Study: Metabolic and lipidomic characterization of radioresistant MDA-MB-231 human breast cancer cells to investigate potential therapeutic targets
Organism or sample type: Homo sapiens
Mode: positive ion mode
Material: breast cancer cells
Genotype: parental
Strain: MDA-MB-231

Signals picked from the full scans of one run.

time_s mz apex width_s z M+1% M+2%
72 811.8 2.4e4 1 - - -
72 763.4 2.2e4 1 - - -
72 944.0 2.1e4 7 - - -
72 580.7 1.8e4 3 - - -
72 565.2 2.7e4 7 - - -
72 1033.8 2.2e4 14 - - -
72 1038.4 2.0e4 12 - - -
72 897.3 1.7e4 5 - - -
73 1014.0 3.4e4 3 - - -
73 814.8 2.2e4 13 - - -
73 609.8 2.1e4 3 - - -
73 823.6 2.1e4 11 - - -
73 825.9 2.1e4 3 1 73 -
73 833.1 1.9e4 3 - - -
73 537.4 1.8e4 4 - - -
73 626.6 2.0e4 1 - - -
73 1122.0 1.9e4 2 - - -
73 580.3 1.7e4 3 - - -
73 578.1 3.4e4 5 - - -
73 811.5 2.9e4 2 - - -
73 790.4 2.5e4 5 1 58 -
73 783.9 2.3e4 3 - - -
73 984.8 2.0e4 3 - - -
73 596.9 1.9e4 1 - - -
73 832.5 1.8e4 1 - - -
73 1034.2 1.7e4 1 - - -
73 535.2 1.7e4 4 - - -
73 720.0 2.5e4 3 - - -
73 809.3 2.5e4 5 - - -
73 684.1 2.1e4 10 - - -
73 735.6 2.0e4 4 - - -
73 1007.4 2.4e4 1 1 78 -
73 703.7 2.0e4 13 - - -
73 774.3 2.4e4 7 1 77 -
73 608.9 2.3e4 1 - - -
73 598.2 2.2e4 2 - - -
73 616.6 2.1e4 2 - - -
73 1087.7 2.0e4 7 - - -
73 1033.4 1.9e4 7 - - -
73 945.1 1.7e4 8 - - -
73 594.7 3.5e4 5 - - -
73 804.9 2.7e4 4 - - -
73 608.1 2.0e4 10 - - -
73 617.2 1.8e4 2 - - -
73 508.6 2.7e4 5 - - -
73 592.8 2.7e4 6 - - -
73 985.4 2.7e4 8 1 94 -
73 624.9 1.9e4 4 - - -
73 1042.7 1.7e4 2 - - -
74 718.7 2.5e4 2 - - -
74 1035.3 2.5e4 4 - - -
74 809.5 2.1e4 12 - - -
74 721.4 2.1e4 11 - - -
74 837.2 1.9e4 2 - - -
74 688.1 1.8e4 4 - - -
74 818.2 2.9e4 1 - - -
74 1062.7 2.8e4 1 - - -
74 1008.9 2.3e4 1 - - -
74 806.4 2.2e4 6 1 56 -
74 822.7 2.0e4 6 - - -
74 747.5 1.9e4 7 - - -
74 752.3 1.8e4 3 - - -
74 785.2 3.6e4 1 - - -
74 1041.5 1.9e4 5 - - -
74 1099.7 1.7e4 1 - - -
74 827.1 1.7e4 3 - - -
74 611.1 3.3e4 8 - - -
74 808.7 2.9e4 11 - - -
74 768.5 2.7e4 10 1 61 -
74 1043.5 2.3e4 4 - - -
74 822.5 2.2e4 3 - - -
74 777.3 1.7e4 1 - - -
74 820.0 3.4e4 3 - - -
74 808.5 3.3e4 12 - - -
74 810.5 3.2e4 4 1 52 -
74 817.8 3.0e4 1 - - -
74 1028.6 2.2e4 2 - - -
74 814.5 2.2e4 5 - - -
74 596.0 2.0e4 5 - - -
74 1156.1 1.8e4 2 - - -
74 613.1 1.8e4 6 - - -
74 704.9 1.8e4 2 - - -
74 746.5 3.7e4 6 - - -
74 532.2 3.3e4 12 - - -
74 1036.5 2.6e4 11 - - -
74 1036.0 2.3e4 15 - - -
74 895.1 2.4e4 6 - - -
74 626.8 2.0e4 9 - - -
75 718.5 3.0e4 6 - - -
75 532.0 2.7e4 3 - - -
75 833.2 2.6e4 6 - - -
75 594.0 2.0e4 3 - - -
75 626.0 1.7e4 9 - - -
75 575.0 1.7e4 4 - - -
75 579.7 2.6e4 6 - - -
75 704.6 2.0e4 6 - - -
75 616.8 1.9e4 6 - - -
75 835.3 1.8e4 4 - - -
75 782.6 3.4e4 4 - - -
75 687.4 2.3e4 11 1 44 -
75 772.5 2.3e4 7 - - -
75 598.7 2.1e4 6 - - -
75 811.1 1.7e4 6 - - -
75 678.3 1.7e4 2 - - -
75 584.6 1.8e4 1 - - -
75 504.6 1.7e4 5 - - -
75 805.1 3.2e4 8 - - -
75 796.0 2.6e4 10 - - -
75 832.8 2.2e4 2 - - -
75 600.6 1.9e4 10 - - -
75 718.2 1.8e4 1 - - -
75 676.7 1.8e4 4 - - -
75 835.7 1.8e4 1 - - -
75 827.2 1.8e4 2 - - -
75 1009.3 3.7e4 5 - - -
75 578.2 2.7e4 1 - - -
75 734.0 2.6e4 3 - - -
75 815.8 2.5e4 8 - - -
75 780.6 2.0e4 5 - - -
75 798.4 1.7e4 3 - - -
75 733.5 3.5e4 7 - - -
75 579.1 3.4e4 8 - - -
75 772.8 2.4e4 3 - - -
75 1034.7 2.4e4 2 - - -
75 533.2 2.2e4 3 - - -
75 805.6 2.2e4 1 - - -
75 796.7 2.2e4 5 - - -
75 598.7 2.1e4 7 - - -
75 577.4 2.0e4 3 - - -
76 732.0 3.1e4 1 - - -
76 792.6 2.5e4 5 - - -
76 832.2 2.3e4 5 - - -
76 895.2 2.1e4 1 - - -
76 1043.0 2.0e4 2 - - -
76 777.1 2.0e4 6 - - -
76 775.6 2.0e4 3 - - -
76 617.9 1.7e4 3 - - -
76 610.9 3.4e4 4 - - -
76 895.9 3.0e4 14 - - -
76 730.5 2.0e4 7 - - -
76 624.4 1.8e4 2 - - -
76 1039.5 1.8e4 9 - - -
76 796.4 2.8e4 2 - - -
76 824.8 2.8e4 2 - - -
76 1036.7 2.7e4 7 - - -
76 807.4 2.1e4 2 - - -
76 758.2 3.3e4 5 - - -
76 706.5 3.1e4 5 - - -
76 809.0 2.4e4 2 - - -
76 748.6 2.3e4 6 - - -
76 1037.3 2.0e4 4 - - -
76 1103.7 1.8e4 1 - - -
76 613.0 2.7e4 6 - - -
76 671.2 2.2e4 17 - - -
76 825.2 2.0e4 5 - - -
76 719.9 1.9e4 1 - - -
76 985.3 2.8e4 4 - - -
76 596.1 1.7e4 4 - - -
76 594.7 2.7e4 1 - - -
76 817.7 2.6e4 5 - - -
76 1168.6 2.7e4 7 - - -
76 733.1 2.3e4 1 - - -
76 1070.1 2.2e4 3 - - -
76 985.6 2.2e4 4 - - -
76 617.2 1.9e4 2 - - -
77 703.5 2.4e4 7 - - -
77 508.8 2.3e4 2 - - -
77 768.8 2.1e4 1 - - -
77 685.0 2.1e4 4 - - -
77 834.9 1.8e4 3 - - -
77 610.7 2.5e4 1 - - -
77 769.4 1.8e4 5 - - -
77 1033.7 1.7e4 4 - - -
77 734.6 3.5e4 5 - - -
77 759.8 3.5e4 1 - - -
77 579.9 2.3e4 9 - - -
77 577.6 2.2e4 13 - - -
77 1039.3 1.9e4 10 1 73 -
77 984.9 1.8e4 7 - - -
77 808.6 2.7e4 6 - - -
77 816.6 2.3e4 6 - - -
77 613.1 1.9e4 3 - - -
77 1086.2 1.8e4 2 - - -
77 1055.7 1.7e4 3 1 81 -
77 576.3 2.9e4 4 - - -
77 811.6 2.7e4 5 - - -
77 608.7 2.4e4 8 - - -
77 815.4 2.3e4 6 - - -
77 1072.0 1.8e4 3 - - -
77 782.5 3.2e4 5 1 75 -
77 895.7 2.8e4 2 - - -
77 828.3 2.0e4 1 - - -
77 762.2 3.7e4 9 - - -
77 817.5 2.2e4 4 - - -
77 806.5 2.0e4 7 - - -
77 594.6 3.3e4 3 - - -
77 721.5 2.6e4 1 - - -
77 684.1 2.2e4 5 - - -
77 504.6 2.0e4 12 - - -
77 770.5 2.0e4 7 - - -
77 826.0 1.8e4 9 - - -
77 671.3 1.7e4 2 - - -
78 820.5 2.7e4 5 - - -
78 823.3 2.3e4 2 - - -
78 790.7 2.2e4 5 - - -
78 792.4 1.9e4 6 - - -
78 626.3 1.8e4 7 - - -
78 680.0 1.7e4 6 - - -
78 782.7 3.5e4 2 1 70 -
78 821.0 2.6e4 7 - - -
78 798.4 2.2e4 2 - - -
78 748.3 1.8e4 5 - - -
78 1071.0 1.7e4 3 1 100 -
78 834.9 2.3e4 8 - - -
78 1000.6 2.0e4 1 - - -
78 1106.9 1.8e4 1 - - -
78 641.2 1.7e4 5 - - -
78 1029.7 1.7e4 2 - - -
78 734.7 3.5e4 1 - - -
78 986.0 2.7e4 1 - - -
78 718.4 2.6e4 4 - - -
78 1040.8 2.3e4 4 - - -
78 593.2 2.3e4 8 - - -
78 783.3 2.3e4 3 - - -
78 796.0 2.2e4 2 - - -
78 747.8 2.0e4 0 - - -
78 985.8 1.9e4 5 - - -
78 590.6 1.8e4 6 - - -
78 600.8 1.7e4 7 - - -
78 532.1 3.7e4 8 - - -
78 1035.7 2.3e4 1 - - -
78 790.9 1.9e4 2 - - -
78 896.5 1.9e4 4 - - -
78 718.5 2.9e4 7 - - -
78 744.5 2.3e4 6 - - -
78 642.0 2.3e4 4 - - -
78 836.4 1.9e4 6 - - -
78 685.0 1.8e4 6 - - -
78 776.4 1.8e4 3 - - -
78 805.6 1.8e4 4 - - -
78 768.5 3.1e4 12 - - -
78 733.7 2.8e4 2 - - -
78 537.2 2.6e4 8 - - -
78 815.1 2.3e4 14 - - -
78 592.8 2.3e4 4 - - -
78 705.5 2.1e4 6 - - -
78 537.0 2.0e4 3 - - -
78 575.6 1.9e4 6 - - -
79 832.8 2.6e4 8 - - -
79 822.6 2.5e4 1 - - -
79 611.3 2.2e4 3 - - -
79 796.2 2.1e4 7 - - -
79 565.1 1.8e4 5 - - -
79 746.6 3.6e4 5 1 55 -
79 610.4 3.1e4 8 - - -
79 810.6 2.6e4 9 - - -
79 944.0 1.9e4 4 - - -
79 704.5 2.4e4 5 - - -
79 612.3 2.3e4 14 - - -
79 811.2 1.9e4 3 - - -
79 799.3 1.9e4 2 - - -
79 831.9 1.8e4 8 - - -
79 1043.9 1.7e4 5 - - -
79 718.7 2.4e4 1 - - -
79 833.3 2.3e4 2 1 82 -
79 594.0 2.2e4 1 - - -
79 1169.3 2.1e4 9 - - -
79 584.6 2.0e4 3 - - -
79 1035.2 2.1e4 3 - - -
79 822.1 2.0e4 3 - - -
79 773.6 1.8e4 1 - - -
79 1040.0 1.8e4 1 - - -
79 561.1 1.7e4 7 - - -
79 773.2 1.8e4 6 - - -
79 633.0 1.7e4 5 - - -
79 610.9 3.0e4 7 - - -
79 821.2 2.4e4 2 - - -
79 822.4 2.0e4 6 - - -
79 772.8 2.0e4 6 - - -
79 744.5 1.8e4 6 - - -
79 1055.9 1.7e4 2 1 69 -
79 1061.8 1.7e4 3 1 66 -
79 608.9 2.5e4 2 - - -
79 986.4 2.3e4 3 1 69 -
79 791.2 2.1e4 9 - - -
79 721.7 1.9e4 3 - - -
79 719.6 1.9e4 3 - - -
79 607.0 1.8e4 9 - - -
80 817.3 3.8e4 6 - - -
80 812.6 2.2e4 8 - - -
80 626.4 2.0e4 18 - - -
80 1007.2 1.8e4 1 - - -
80 1009.1 3.7e4 3 - - -
80 532.4 2.6e4 1 - - -
80 1036.0 2.6e4 6 - - -
80 1168.9 1.9e4 5 - - -
80 816.0 1.8e4 1 - - -
80 1043.4 1.7e4 3 - - -
80 578.8 3.6e4 13 - - -
80 734.5 3.3e4 5 1 62 -
80 1036.6 2.5e4 12 - - -
80 627.7 1.9e4 3 - - -
80 564.5 2.6e4 5 - - -
80 616.8 2.0e4 7 - - -
80 773.0 1.9e4 1 - - -
80 775.8 1.9e4 5 - - -
80 1008.3 1.8e4 5 - - -
80 776.5 1.8e4 6 - - -
80 733.5 3.0e4 4 - - -
80 627.0 2.2e4 9 - - -
80 704.6 2.1e4 2 - - -
80 768.7 2.1e4 2 - - -
80 677.1 1.9e4 6 - - -
80 920.5 1.7e4 6 - - -
80 834.6 2.4e4 6 - - -
80 812.5 2.2e4 11 - - -
80 1041.7 1.9e4 4 - - -
80 824.1 1.7e4 7 - - -
80 1010.4 3.7e4 2 - - -
80 746.5 3.6e4 4 1 57 -
80 820.0 3.2e4 3 - - -
80 799.6 2.2e4 2 - - -
80 1168.3 2.2e4 11 - - -
80 748.5 1.8e4 7 - - -
80 707.5 1.8e4 8 - - -
80 585.1 2.7e4 12 - - -
80 896.3 2.2e4 3 - - -
80 769.5 2.1e4 4 - - -
80 733.1 2.0e4 2 - - -
80 763.2 2.0e4 1 - - -
81 795.3 1.8e4 4 - - -
81 1039.8 1.7e4 2 - - -
81 816.3 2.0e4 4 - - -
81 798.4 2.0e4 4 - - -
81 1035.4 2.3e4 8 - - -
81 835.4 2.3e4 6 - - -
81 813.6 2.1e4 1 - - -
81 794.3 2.4e4 1 - - -
81 815.9 2.4e4 4 - - -
81 806.2 2.0e4 6 - - -
81 799.1 1.9e4 6 - - -
81 944.5 1.8e4 1 - - -
81 532.3 3.4e4 2 1 47 -
81 576.7 2.5e4 20 - - -
81 686.0 2.1e4 3 - - -
81 768.7 2.1e4 1 - - -
81 1033.5 2.1e4 5 - - -
81 808.5 3.0e4 2 - - -
81 895.4 3.0e4 6 - - -
81 1036.3 2.8e4 6 - - -
81 615.3 1.9e4 4 - - -
81 611.2 2.8e4 2 - - -
81 798.6 2.7e4 6 - - -
81 814.1 2.1e4 3 - - -
81 614.7 1.8e4 4 - - -
81 1056.2 1.8e4 4 - - -
81 808.1 1.8e4 1 - - -
81 592.2 1.8e4 4 - - -
81 1009.2 3.7e4 2 - - -
81 782.9 2.7e4 2 - - -
81 596.3 2.1e4 3 - - -
81 480.6 2.0e4 7 - - -
82 759.4 3.4e4 7 - - -
82 609.8 2.9e4 4 - - -
82 1037.2 2.2e4 2 1 52 -
82 780.5 1.9e4 8 - - -
82 805.5 1.7e4 1 - - -
82 1054.9 2.8e4 1 - - -
82 718.8 2.6e4 1 - - -
82 810.6 2.5e4 6 - - -
82 703.5 3.2e4 7 - - -
82 565.3 2.5e4 4 - - -
82 576.2 2.3e4 10 - - -
82 748.5 2.2e4 5 - - -
82 809.6 2.1e4 2 - - -
82 677.2 2.1e4 4 - - -
82 815.8 1.9e4 1 - - -
82 731.7 1.7e4 6 - - -
82 834.9 2.0e4 7 - - -
82 730.4 1.9e4 2 - - -
82 537.0 1.8e4 3 - - -
82 680.2 1.8e4 5 - - -
82 624.6 1.7e4 6 - - -
82 1035.7 2.5e4 8 - - -
82 1168.2 2.4e4 4 - - -
82 595.9 2.3e4 7 - - -
82 986.3 2.1e4 10 - - -
82 791.2 1.7e4 4 - - -
82 685.1 1.7e4 6 - - -
82 1038.9 2.0e4 6 1 61 -
82 596.3 2.0e4 1 - - -
82 627.0 2.0e4 3 - - -
82 790.6 2.0e4 3 - - -
82 828.3 1.8e4 3 - - -
82 774.6 2.5e4 7 - - -
82 794.6 2.2e4 8 - - -
82 613.1 2.0e4 6 1 62 -
82 670.9 1.7e4 1 - - -
82 600.9 1.7e4 9 - - -
83 578.3 3.0e4 8 - - -
